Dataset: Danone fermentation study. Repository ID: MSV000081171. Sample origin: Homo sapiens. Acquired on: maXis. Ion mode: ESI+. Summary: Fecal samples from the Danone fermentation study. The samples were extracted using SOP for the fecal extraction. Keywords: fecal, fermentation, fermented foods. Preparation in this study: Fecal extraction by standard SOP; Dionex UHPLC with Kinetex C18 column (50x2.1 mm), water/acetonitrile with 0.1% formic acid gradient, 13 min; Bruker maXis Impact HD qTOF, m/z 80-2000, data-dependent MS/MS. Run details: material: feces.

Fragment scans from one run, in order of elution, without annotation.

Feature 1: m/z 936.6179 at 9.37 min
m/z 226.9523|184 / 362.9223|73 / 430.9085|42 / 498.8953|42 / 566.8873|41 / 872.5879|49 / 901.6287|102 / 902.1285|68 / 902.6269|1000 / 902.9897|60 / 903.1281|878 / 903.6243|621 / 904.1364|256 / 904.6248|161 / 905.1403|42 / 932.6514|92 / 933.1377|53 / 933.6815|71.

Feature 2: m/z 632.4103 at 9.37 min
m/z 90.9758|83 / 158.9632|340 / 226.9206|44 / 226.9522|527 / 230.9823|42 / 345.2015|54 / 362.9265|111 / 430.9048|86 / 551.3182|46 / 608.7562|49 / 609.0957|73 / 609.4141|1000 / 609.7480|787 / 610.0817|460 / 610.4171|330 / 610.7404|48 / 611.0781|77 / 611.7401|56 / 611.9168|46 / 628.7642|112 / 629.1002|216 / 629.4348|173.

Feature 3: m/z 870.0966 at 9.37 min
m/z 87.0425|381 / 158.9668|150 / 198.1255|96 / 203.1258|85 / 226.9527|646 / 255.1581|158 / 337.1016|175 / 415.2350|87 / 430.9152|196 / 566.8990|108 / 734.7343|81 / 747.4758|106 / 799.5682|83 / 820.5559|150 / 821.0512|177 / 826.5543|119 / 827.0773|144 / 836.5735|92 / 849.5732|854 / 850.0687|1000 / 850.5789|444 / 851.0801|161 / 859.9205|83 / 863.5826|83 / 867.5581|150 / 867.6265|96 / 868.5932|83 / 870.0945|479.

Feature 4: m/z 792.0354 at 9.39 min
m/z 87.0436|158 / 101.0725|184 / 151.1316|92 / 157.1167|88 / 216.9200|99 / 223.1128|79 / 226.9501|354 / 479.3686|90 / 505.3385|81 / 747.4771|173 / 748.0204|85 / 757.0013|195 / 759.5055|81 / 764.5266|101 / 764.8564|155 / 765.1972|534 / 765.5233|335 / 765.6908|144 / 765.8712|208 / 766.1935|182 / 768.5500|116 / 788.5598|195 / 788.8713|112 / 789.0530|300 / 789.5655|188 / 790.0502|81 / 790.5206|204 / 792.0342|1000.

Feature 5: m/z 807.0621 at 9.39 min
m/z 158.9636|159 / 189.0501|46 / 200.9590|43 / 226.9491|221 / 404.9251|66 / 504.3318|47 / 512.5403|45 / 552.3860|53 / 679.3302|43 / 759.5213|46 / 764.1874|121 / 764.8690|187 / 778.4576|45 / 782.4307|51 / 782.8629|91 / 783.1910|92 / 783.5295|95 / 783.8862|151 / 785.5396|100 / 787.0709|47 / 802.6118|58 / 803.5145|57 / 803.6041|116 / 804.5353|54 / 804.6122|96 / 805.0830|92 / 805.5400|213 / 807.0566|1000.

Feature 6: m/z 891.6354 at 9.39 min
m/z 159.1364|64 / 175.1335|49 / 186.1246|91 / 215.1448|57 / 216.9201|53 / 226.9514|94 / 233.1729|105 / 273.1859|113 / 302.2060|65 / 302.7087|64 / 389.2525|77 / 420.8959|49 / 429.2923|49 / 447.2964|59 / 563.3670|83 / 621.4182|74 / 679.4650|56 / 737.5107|76 / 795.5477|76 / 864.5887|53 / 865.0947|76 / 865.6012|56 / 887.6027|752 / 887.9647|64 / 888.1053|1000 / 888.6105|554 / 889.1082|283 / 889.6650|167.

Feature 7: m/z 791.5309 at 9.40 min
m/z 158.9609|45 / 184.8913|55 / 216.9174|49 / 226.9503|49 / 337.1116|78 / 609.7552|47 / 740.5032|62 / 747.5096|64 / 756.9818|46 / 764.2326|45 / 764.5347|153 / 764.8677|302 / 764.9472|58 / 765.2023|506 / 765.5281|114 / 765.8593|102 / 768.5156|65 / 769.0199|85 / 769.5255|67 / 787.5242|49 / 787.5841|51 / 788.0460|69 / 788.5206|72 / 788.8828|42 / 789.0662|48 / 789.3375|49 / 789.5563|117 / 791.5356|1000.

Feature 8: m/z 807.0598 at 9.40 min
m/z 90.9778|71 / 99.0822|64 / 158.9660|82 / 226.9509|503 / 294.9384|58 / 295.1421|65 / 322.8945|50 / 336.9320|75 / 362.9270|65 / 498.9160|124 / 669.4695|54 / 759.5261|58 / 764.5272|113 / 764.8578|110 / 764.9200|57 / 783.5333|58 / 784.1918|67 / 784.5360|84 / 785.5468|109 / 803.5458|60 / 803.6000|224 / 803.9100|53 / 804.5286|63 / 804.5974|118 / 805.2201|70 / 805.4378|75 / 805.5176|64 / 807.0607|1000.

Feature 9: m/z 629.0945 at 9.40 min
m/z 87.0456|71 / 90.9752|238 / 115.0787|64 / 158.9650|381 / 175.9565|64 / 215.1452|73 / 226.9504|308 / 244.1053|99 / 315.1367|71 / 321.1647|64 / 331.2088|73 / 360.7454|64 / 402.2582|66 / 557.4266|69 / 583.3409|77 / 609.0929|75 / 609.4082|889 / 609.7438|514 / 610.0120|79 / 610.0805|355 / 610.4005|92 / 625.0112|73 / 625.4135|88 / 625.4924|73 / 626.6297|71 / 627.3728|71 / 627.4658|77 / 629.0930|1000.

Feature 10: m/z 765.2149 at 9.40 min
m/z 101.0692|782 / 117.0917|262 / 157.1231|198 / 215.1454|209 / 226.9512|771 / 233.1715|215 / 267.1777|320 / 313.1989|275 / 362.9280|430 / 389.2545|358 / 430.9136|237 / 437.7817|204 / 438.2847|245 / 447.2932|240 / 496.3242|361 / 525.3563|286 / 621.4261|262 / 727.5147|193 / 737.5043|218 / 739.5198|237 / 762.5142|711 / 762.5778|193 / 762.8760|983 / 763.0123|650 / 763.2112|576 / 763.4528|237 / 763.5146|1000.

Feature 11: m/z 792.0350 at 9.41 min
m/z 157.1187|41 / 174.9463|32 / 184.8859|31 / 200.9515|44 / 216.9241|42 / 226.9504|194 / 243.9431|53 / 299.7752|33 / 351.7459|30 / 352.8927|39 / 354.8983|33 / 420.8783|67 / 430.9117|40 / 739.5010|35 / 740.0403|32 / 764.8521|96 / 765.2108|67 / 765.5287|76 / 767.0497|42 / 768.5350|55 / 769.0366|89 / 769.5353|36 / 773.8578|36 / 788.5443|98 / 789.0526|87 / 789.5596|119 / 790.0463|88 / 792.0374|1000.

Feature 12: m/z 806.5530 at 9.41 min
m/z 200.9512|49 / 226.9494|291 / 362.9317|43 / 430.9125|122 / 498.9025|51 / 566.8797|29 / 609.7228|32 / 764.1931|40 / 764.5297|81 / 764.8193|35 / 765.2048|53 / 765.5682|28 / 767.5345|31 / 782.8629|59 / 783.1728|57 / 783.5320|48 / 784.2161|44 / 793.8593|32 / 802.4781|59 / 802.5380|74 / 802.6007|38 / 802.8811|36 / 803.5540|28 / 803.6081|57 / 804.0864|56 / 804.2028|50 / 804.5835|124 / 806.5562|1000.

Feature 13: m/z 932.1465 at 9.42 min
m/z 90.9776|46 / 146.0187|33 / 216.9236|39 / 218.9186|35 / 226.9087|33 / 226.9498|240 / 244.1638|52 / 261.1412|34 / 294.9398|39 / 352.8992|42 / 457.8350|35 / 505.3326|34 / 694.8367|37 / 764.8744|41 / 853.5528|34 / 890.8059|34 / 901.5934|102 / 902.0989|49 / 902.6213|274 / 903.0425|36 / 903.1271|339 / 903.4493|36 / 903.6299|223 / 928.1627|53 / 929.1448|43 / 929.6685|172 / 930.6407|365 / 932.1489|1000.

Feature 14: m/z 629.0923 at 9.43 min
m/z 81.0330|23 / 90.9765|62 / 118.0960|23 / 158.9622|90 / 175.1346|32 / 226.9525|181 / 227.8089|25 / 255.1649|29 / 258.8848|23 / 293.1988|30 / 294.9340|37 / 317.1979|30 / 326.8797|28 / 337.1007|21 / 343.2176|38 / 353.7982|23 / 598.7819|23 / 609.4205|117 / 609.7492|175 / 610.0901|84 / 610.4222|27 / 625.4003|39 / 625.6401|23 / 626.4031|33 / 627.4122|28 / 627.4750|29 / 627.5225|32 / 629.0956|1000.

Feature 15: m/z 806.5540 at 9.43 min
m/z 87.0440|29 / 90.9769|33 / 149.1507|27 / 158.1237|28 / 158.9635|109 / 226.9510|211 / 291.1741|26 / 362.9258|47 / 430.9151|58 / 472.8904|31 / 563.3835|32 / 764.0406|38 / 764.2057|60 / 764.5466|28 / 764.8555|50 / 782.8497|28 / 783.2068|55 / 783.5433|71 / 783.8742|108 / 784.2163|35 / 785.5303|31 / 797.0726|38 / 802.5715|100 / 803.5801|50 / 803.6113|51 / 803.8829|30 / 804.5804|54 / 806.5577|1000.

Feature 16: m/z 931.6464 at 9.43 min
m/z 158.9641|94 / 216.9185|30 / 226.9501|108 / 227.9562|36 / 252.8777|39 / 352.8010|30 / 354.8954|33 / 362.9289|62 / 462.8701|28 / 488.7772|27 / 505.3444|24 / 545.3565|23 / 587.5309|32 / 807.4872|35 / 864.7789|29 / 901.5217|23 / 901.6053|64 / 902.0995|126 / 902.6204|191 / 903.1230|157 / 903.6194|64 / 904.1190|41 / 927.6845|35 / 929.1600|59 / 929.5967|28 / 929.6663|93 / 930.1207|41 / 931.6473|1000.

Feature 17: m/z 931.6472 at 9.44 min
m/z 213.1113|17 / 216.9230|18 / 226.9496|83 / 320.8626|18 / 421.1698|16 / 445.2832|19 / 447.2896|26 / 621.4262|20 / 624.8337|16 / 764.5381|16 / 795.5346|21 / 864.5955|17 / 879.0956|21 / 880.9269|19 / 901.6048|65 / 902.0916|87 / 902.5629|27 / 902.6317|62 / 903.1244|35 / 903.5898|21 / 927.6763|28 / 928.1548|35 / 928.6545|22 / 929.1631|52 / 929.6348|51 / 929.6808|70 / 930.1340|20 / 931.6508|1000.

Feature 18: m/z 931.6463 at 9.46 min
m/z 117.0928|14 / 158.9606|16 / 184.8896|13 / 226.9513|31 / 244.1670|13 / 320.8689|13 / 430.9072|13 / 447.2918|13 / 561.3654|10 / 615.4545|11 / 624.8550|18 / 660.8028|13 / 737.5013|16 / 764.5242|10 / 879.0880|10 / 886.3451|10 / 901.5993|72 / 902.0991|75 / 902.6261|45 / 903.1140|26 / 909.2690|10 / 911.0789|11 / 927.6441|10 / 928.5287|11 / 928.6460|25 / 929.1799|20 / 929.6644|66 / 931.6461|1000.

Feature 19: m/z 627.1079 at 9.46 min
m/z 90.9765|402 / 117.0912|544 / 186.1224|337 / 216.9251|456 / 226.9284|325 / 226.9549|1000 / 228.9659|266 / 233.1683|337 / 267.1701|266 / 273.1850|361 / 311.2937|266 / 362.9377|361 / 363.9271|272 / 380.7600|355 / 429.2881|592 / 430.9169|278 / 445.2760|314 / 447.2790|568 / 488.7713|272 / 621.4239|592 / 623.9150|325 / 625.4061|621 / 625.4902|444.

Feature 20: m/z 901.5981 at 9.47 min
m/z 87.0445|31 / 158.9637|11 / 218.9271|9 / 226.9500|67 / 258.1690|10 / 362.9255|12 / 371.2487|11 / 430.9161|22 / 498.8996|11 / 566.8774|10 / 587.5516|13 / 841.9208|12 / 849.5698|16 / 873.0861|14 / 878.5964|89 / 879.0962|44 / 879.6078|21 / 880.0837|15 / 898.6204|12 / 898.9435|23 / 899.1216|75 / 899.2681|22 / 899.3400|9 / 899.5363|9 / 899.6227|106 / 899.7477|10 / 899.9540|19 / 901.5986|1000.

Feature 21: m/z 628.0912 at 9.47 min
m/z 81.0308|58 / 87.0424|52 / 99.0813|61 / 158.9645|121 / 215.1392|59 / 226.9520|224 / 286.8627|62 / 294.9349|66 / 313.1934|49 / 505.3386|49 / 563.3819|58 / 621.4135|61 / 623.2261|51 / 624.6462|52 / 625.4188|82 / 625.4761|53 / 625.5084|69 / 625.6382|55 / 628.0867|1000.

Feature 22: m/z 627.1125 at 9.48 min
m/z 115.0727|295 / 117.0895|548 / 216.9230|286 / 226.9481|1000 / 247.8291|498 / 248.1661|208 / 267.1749|232 / 302.2089|444 / 313.1961|320 / 343.2176|203 / 364.2432|291 / 389.2524|320 / 447.2909|519 / 466.2935|274 / 619.4053|311 / 621.4211|261 / 621.7830|249 / 625.3895|291 / 625.4698|270.

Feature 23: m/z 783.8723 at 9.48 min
m/z 90.9764|102 / 157.1281|67 / 184.8894|59 / 226.9536|116 / 229.1423|68 / 264.8528|57 / 305.8709|57 / 337.1080|78 / 501.2877|53 / 510.7900|58 / 647.2665|59 / 763.5326|67 / 764.1861|253 / 764.5277|441 / 764.8591|335 / 765.1915|203 / 765.5257|112 / 767.8976|54 / 771.4499|63 / 779.5366|85 / 780.5011|62 / 781.5334|64 / 781.5823|73 / 781.6687|51 / 781.8772|92 / 782.1967|99 / 783.8752|1000.

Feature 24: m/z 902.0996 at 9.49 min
m/z 87.0450|15 / 226.9512|22 / 362.9250|12 / 430.9126|11 / 498.9016|8 / 533.3300|9 / 566.8898|10 / 587.5471|8 / 849.5651|12 / 850.0764|14 / 855.5941|13 / 857.0940|9 / 873.0691|8 / 878.5933|53 / 879.0956|41 / 879.5930|29 / 880.1044|12 / 898.9390|8 / 899.1166|80 / 899.2737|14 / 899.6237|93 / 899.7111|15 / 899.7695|8 / 899.9597|13 / 900.0535|10 / 900.1248|65 / 900.2462|9 / 902.1020|1000.

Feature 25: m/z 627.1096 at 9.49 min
m/z 117.0912|419 / 157.1017|380 / 185.8927|298 / 186.1245|683 / 215.1450|390 / 226.9519|1000 / 244.1642|649 / 270.1544|293 / 273.1882|298 / 305.8701|463 / 331.2193|488 / 389.2498|288 / 409.2693|317 / 438.2963|293 / 488.8692|302 / 503.3199|390 / 554.3905|327 / 563.3654|337 / 563.3961|385 / 622.0911|307 / 624.6270|337 / 625.3986|307 / 625.4955|307.

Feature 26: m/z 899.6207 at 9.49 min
m/z 87.0441|294 / 88.0501|72 / 145.0817|69 / 158.9606|154 / 226.9506|372 / 287.1847|84 / 313.1960|136 / 329.1969|88 / 420.8829|76 / 430.8998|88 / 473.2969|75 / 543.3533|84 / 589.4432|88 / 816.0604|69 / 841.9174|107 / 849.5780|113 / 850.0968|125 / 855.5989|88 / 856.1035|88 / 878.5936|660 / 879.0315|116 / 879.1017|1000 / 879.6030|515 / 880.1049|143 / 896.5863|72 / 896.6423|110 / 896.7087|88 / 899.6242|721.

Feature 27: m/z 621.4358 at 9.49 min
m/z 81.0319|209 / 90.9767|199 / 117.0919|162 / 175.1329|96 / 176.0408|103 / 186.1219|191 / 216.9244|142 / 226.9534|125 / 247.8296|224 / 267.1727|119 / 273.1878|138 / 307.1921|105 / 371.2464|105 / 408.2695|105 / 409.2632|127 / 429.9466|107 / 438.2838|101 / 438.7836|107 / 447.2900|187 / 525.3554|129 / 529.9798|115 / 584.3530|119 / 618.4075|265 / 618.7422|1000 / 619.0796|903 / 619.3671|992 / 619.4143|906 / 619.7507|294.

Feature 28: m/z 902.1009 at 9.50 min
m/z 81.0316|12 / 87.0436|41 / 158.9629|8 / 203.1270|9 / 226.9520|27 / 362.9337|11 / 430.9067|10 / 566.8801|13 / 849.5768|24 / 850.5687|8 / 855.5717|8 / 856.1018|12 / 872.5847|7 / 878.6000|61 / 879.0992|80 / 879.6055|43 / 880.0988|10 / 880.5991|10 / 898.9408|9 / 899.1198|62 / 899.2759|15 / 899.5505|11 / 899.6202|73 / 899.9485|9 / 899.9926|8 / 900.1264|47 / 900.5748|11 / 902.1028|1000.

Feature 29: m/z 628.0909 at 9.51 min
m/z 117.0885|62 / 186.1259|93 / 215.1404|44 / 226.9514|178 / 255.1561|51 / 273.1874|63 / 305.8736|69 / 343.2171|51 / 389.2502|62 / 429.2818|66 / 447.2932|87 / 505.3316|114 / 563.3647|56 / 563.3878|55 / 621.4193|76 / 622.4225|68 / 623.4243|48 / 625.4859|82 / 628.0896|1000.

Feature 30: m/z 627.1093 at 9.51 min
m/z 117.0914|716 / 158.9612|465 / 175.1292|877 / 216.9214|768 / 226.9497|852 / 247.8301|735 / 267.1779|542 / 273.1886|690 / 305.8741|626 / 306.2069|503 / 313.1933|516 / 380.2463|594 / 447.2957|1000 / 503.3212|600 / 505.3305|735 / 506.3363|452 / 561.3658|761 / 563.3760|516 / 621.4286|677 / 625.5034|942.

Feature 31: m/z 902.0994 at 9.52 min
m/z 157.1230|15 / 226.9520|67 / 329.1587|10 / 430.9151|22 / 587.5472|14 / 702.7607|8 / 754.5335|8 / 842.5739|9 / 849.5817|20 / 856.0909|20 / 873.0687|11 / 878.6061|82 / 879.0989|96 / 879.6057|49 / 880.0951|19 / 880.6011|17 / 881.5792|10 / 898.6655|9 / 898.9402|14 / 899.1141|69 / 899.2694|30 / 899.5396|9 / 899.6244|82 / 899.9393|22 / 900.1272|46 / 900.2804|9 / 900.5974|15 / 902.1013|1000.

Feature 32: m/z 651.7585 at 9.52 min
m/z 226.9516|83 / 337.1060|764 / 338.1061|195 / 339.1109|45 / 628.0797|125 / 628.4300|48 / 628.7607|977 / 628.9297|48 / 629.0954|1000 / 629.4324|682 / 629.7609|240 / 648.4351|139 / 649.4585|74.

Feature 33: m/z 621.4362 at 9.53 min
m/z 81.0307|187 / 117.0906|177 / 186.1234|119 / 244.1635|138 / 248.1597|120 / 267.1778|272 / 302.2095|119 / 306.2044|88 / 331.2045|98 / 331.2194|95 / 351.2230|214 / 389.2520|106 / 409.2676|141 / 438.2941|193 / 447.2915|133 / 467.3052|138 / 496.3340|88 / 573.3683|103 / 603.4064|120 / 618.0793|93 / 618.4006|139 / 618.4774|106 / 618.7469|1000 / 619.0802|657 / 619.2834|103 / 619.3751|494 / 619.4201|847 / 619.7520|283.

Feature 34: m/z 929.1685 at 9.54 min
m/z 117.0918|236 / 157.1027|222 / 157.1240|241 / 226.9510|416 / 294.9349|152 / 313.1924|145 / 371.2472|152 / 389.2492|187 / 445.2891|227 / 447.2890|178 / 476.8362|161 / 563.3826|325 / 587.5350|156 / 619.3968|138 / 621.4188|369 / 622.4211|152 / 679.4609|367 / 737.4989|194 / 795.5471|390 / 853.5904|243 / 901.5916|206 / 911.6253|222 / 924.9744|145 / 925.1360|147 / 927.5985|156 / 929.1633|1000.

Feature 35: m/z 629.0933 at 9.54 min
m/z 81.0316|6 / 157.1192|5 / 158.9632|5 / 186.1251|7 / 215.1453|7 / 226.9515|14 / 247.8289|5 / 267.1756|15 / 306.2059|6 / 317.1679|7 / 331.2098|6 / 447.2873|6 / 563.3704|5 / 621.4147|12 / 627.1130|8 / 627.4581|5 / 629.0953|1000.

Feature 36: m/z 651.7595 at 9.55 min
m/z 90.9789|73 / 107.9678|43 / 226.9520|44 / 243.9418|40 / 337.1031|609 / 338.1046|108 / 628.4258|59 / 628.5725|43 / 628.6797|41 / 628.7571|741 / 628.9156|40 / 629.0964|1000 / 629.4277|534 / 629.7614|339 / 630.0967|118 / 648.1011|62 / 648.4391|66 / 649.1144|42 / 649.4377|64 / 649.4684|72.

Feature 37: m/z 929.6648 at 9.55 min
m/z 158.9628|107 / 216.9245|113 / 226.9515|191 / 331.2044|192 / 360.2642|118 / 371.2352|110 / 389.2454|113 / 447.2926|219 / 503.3185|115 / 505.3298|180 / 563.3832|377 / 564.3823|122 / 587.5399|105 / 621.4183|242 / 679.4576|208 / 737.5022|200 / 738.5037|110 / 795.5414|191 / 796.5478|110 / 853.5714|124 / 893.6185|146 / 901.5864|195 / 925.6130|119 / 925.7063|112 / 927.5764|110 / 927.6949|121 / 928.1542|132 / 929.6651|1000.

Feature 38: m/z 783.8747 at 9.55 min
m/z 87.0450|43 / 158.9589|29 / 226.9538|79 / 383.2590|26 / 438.2810|31 / 503.3105|28 / 554.3684|34 / 554.8593|29 / 583.8917|49 / 700.7187|26 / 738.4984|26 / 738.9999|27 / 763.0060|43 / 764.1888|234 / 764.2960|26 / 764.5250|245 / 764.8530|131 / 765.1969|84 / 780.5225|51 / 781.2078|87 / 781.5331|47 / 781.8850|46 / 782.2157|81 / 783.8709|1000.

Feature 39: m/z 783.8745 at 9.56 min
m/z 81.0303|32 / 87.0442|31 / 90.9778|32 / 117.0920|63 / 175.1358|30 / 226.9514|99 / 252.8660|31 / 306.1986|29 / 621.4069|43 / 654.3134|29 / 704.4273|32 / 764.1926|177 / 764.5353|86 / 764.8599|130 / 765.1841|32 / 765.8212|35 / 780.5187|87 / 781.5376|110 / 781.8801|72 / 782.2162|29 / 783.8756|1000.

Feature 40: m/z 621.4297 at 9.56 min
m/z 81.0321|154 / 99.0780|135 / 157.1235|153 / 215.1396|103 / 228.8184|145 / 244.1659|110 / 247.8320|151 / 248.1614|163 / 322.2032|103 / 331.2231|94 / 351.2249|137 / 380.2543|121 / 380.7459|151 / 389.2466|236 / 409.2657|99 / 409.7772|105 / 438.2896|182 / 447.2926|240 / 467.3065|195 / 467.8322|131 / 496.3226|131 / 496.8510|100 / 505.3288|175 / 618.7459|452 / 619.0779|1000 / 619.3669|451 / 619.4148|412 / 619.7483|113.

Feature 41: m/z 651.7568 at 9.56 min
m/z 337.1052|1000 / 338.1044|139 / 628.0693|55 / 628.7598|983 / 629.0974|983 / 629.4304|715 / 629.7617|223 / 630.0963|107 / 630.4284|50 / 648.1124|45 / 648.3720|85 / 648.4271|83 / 648.4672|109 / 648.7704|115 / 649.0822|44 / 649.4172|95 / 649.4645|48.

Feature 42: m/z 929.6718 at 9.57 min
m/z 81.0360|96 / 216.9221|151 / 226.9534|474 / 271.1487|107 / 418.8018|83 / 420.8825|90 / 447.2929|198 / 448.3003|128 / 505.3370|148 / 563.3753|175 / 564.3788|85 / 615.5787|102 / 621.4171|176 / 661.4338|100 / 679.4598|185 / 680.4518|98 / 737.4960|303 / 738.4952|87 / 739.4919|88 / 793.5975|105 / 795.5462|126 / 853.5919|205 / 854.5992|87 / 901.6163|210 / 911.6200|140 / 926.6718|85 / 926.7165|121 / 929.6750|1000.

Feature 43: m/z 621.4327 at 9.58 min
m/z 81.0307|225 / 99.0797|186 / 117.0907|249 / 186.1241|174 / 215.1455|134 / 216.9243|103 / 233.1703|125 / 244.1654|103 / 247.8290|524 / 273.1848|113 / 302.2042|112 / 331.2196|113 / 371.2390|110 / 389.2517|210 / 409.2722|223 / 409.7684|136 / 420.8844|107 / 438.2883|158 / 467.3118|271 / 467.8147|287 / 505.3327|215 / 525.3436|113 / 618.7488|543 / 619.0867|1000 / 619.3697|812 / 619.4210|684 / 619.7078|107 / 619.7448|265.

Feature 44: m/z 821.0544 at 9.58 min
m/z 117.0886|36 / 215.1657|35 / 216.9232|73 / 217.1030|50 / 226.9506|109 / 346.7888|36 / 435.2951|34 / 515.9089|36 / 533.4326|129 / 566.8840|42 / 764.1871|112 / 764.5335|93 / 785.3708|45 / 787.0453|48 / 797.5127|38 / 797.5511|37 / 798.0569|119 / 798.5490|59 / 816.6049|42 / 817.5879|48 / 817.6427|56 / 817.7190|96 / 818.0809|118 / 818.5686|96 / 818.6351|49 / 818.6921|103 / 819.0750|46 / 821.0576|1000.

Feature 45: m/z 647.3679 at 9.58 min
m/z 158.9601|76 / 216.9213|65 / 226.9514|191 / 237.0518|64 / 243.9347|94 / 302.2170|65 / 321.1775|60 / 337.1038|1000 / 338.1030|106 / 359.2257|71 / 379.9261|71 / 610.2659|65 / 611.3880|69 / 611.5275|73 / 626.3840|62 / 628.0739|97 / 628.4122|96 / 628.4656|101 / 628.7584|885 / 629.0967|977 / 629.4271|347 / 629.7687|193 / 629.8130|64 / 644.5045|101 / 644.5624|65 / 645.4586|212 / 645.5250|96 / 647.3629|839.

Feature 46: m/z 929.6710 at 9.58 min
m/z 175.1391|142 / 216.9259|125 / 226.9552|119 / 313.1999|116 / 329.1940|191 / 337.1023|118 / 389.2439|114 / 447.2926|280 / 505.3363|164 / 563.3810|162 / 621.4207|123 / 679.4658|249 / 680.4584|176 / 737.5002|196 / 795.5486|157 / 853.5948|198 / 854.5813|160 / 895.0668|89 / 902.0956|160 / 907.6240|160 / 908.1171|130 / 908.6218|136 / 911.6439|116 / 918.0275|90 / 924.7054|97 / 929.6699|1000.

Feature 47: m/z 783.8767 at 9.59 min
m/z 87.0442|21 / 226.9519|52 / 243.9432|23 / 446.8129|20 / 447.2928|27 / 478.7597|18 / 488.7900|19 / 554.3803|27 / 699.4716|21 / 738.4922|21 / 763.5015|27 / 764.1965|64 / 764.5347|78 / 764.8603|74 / 765.5304|17 / 779.5208|32 / 780.5208|58 / 780.5873|26 / 781.2141|57 / 781.5367|66 / 781.8813|73 / 782.1176|31 / 782.2187|74 / 783.8740|1000.

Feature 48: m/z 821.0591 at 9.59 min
m/z 157.1235|54 / 158.9626|67 / 177.1209|44 / 205.1123|42 / 226.9493|205 / 447.8932|56 / 533.4435|50 / 740.0121|40 / 762.5012|51 / 764.4608|45 / 764.5230|61 / 764.8637|89 / 765.1989|61 / 768.5438|70 / 785.5179|52 / 786.0073|55 / 790.5264|38 / 797.4656|49 / 797.5496|69 / 798.0421|47 / 798.5584|109 / 817.5500|40 / 817.6932|103 / 818.0794|134 / 818.6030|96 / 818.7264|63 / 819.0882|61 / 821.0573|1000.

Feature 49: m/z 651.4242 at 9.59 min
m/z 226.9519|90 / 243.9412|51 / 337.1036|760 / 338.1085|193 / 362.9287|52 / 628.0715|65 / 628.5783|43 / 628.7604|1000 / 629.0960|949 / 629.3377|43 / 629.4315|590 / 629.7670|300 / 630.0674|53 / 647.7809|101 / 648.1077|322 / 648.3822|67 / 648.4424|407 / 648.7761|215 / 649.0966|89 / 649.4567|94.

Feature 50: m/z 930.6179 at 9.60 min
m/z 87.0431|23 / 117.0885|22 / 158.9642|27 / 226.9494|91 / 229.1517|23 / 302.2114|23 / 331.2061|22 / 362.9290|26 / 430.9240|22 / 447.2850|33 / 505.3316|32 / 563.3740|36 / 621.4241|51 / 679.4643|48 / 680.4639|27 / 737.5010|49 / 795.5476|32 / 853.5825|23 / 901.5952|33 / 907.6173|88 / 908.1218|75 / 920.6647|22 / 926.6791|33 / 927.7137|25 / 927.7691|24 / 928.1542|68 / 928.6622|89 / 930.6241|1000.

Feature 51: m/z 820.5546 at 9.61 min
m/z 158.9643|35 / 177.1232|30 / 193.0417|34 / 198.1160|35 / 226.9503|217 / 256.9716|35 / 352.7964|54 / 420.8888|47 / 472.4258|32 / 515.8871|37 / 533.4249|30 / 608.1668|37 / 729.8398|40 / 756.6193|30 / 759.5021|34 / 764.5181|85 / 765.8654|37 / 769.0422|35 / 786.0242|35 / 797.5568|86 / 798.0657|130 / 816.5817|54 / 817.0327|38 / 817.7082|87 / 818.1005|78 / 818.5835|119 / 818.6951|75 / 820.5574|1000.
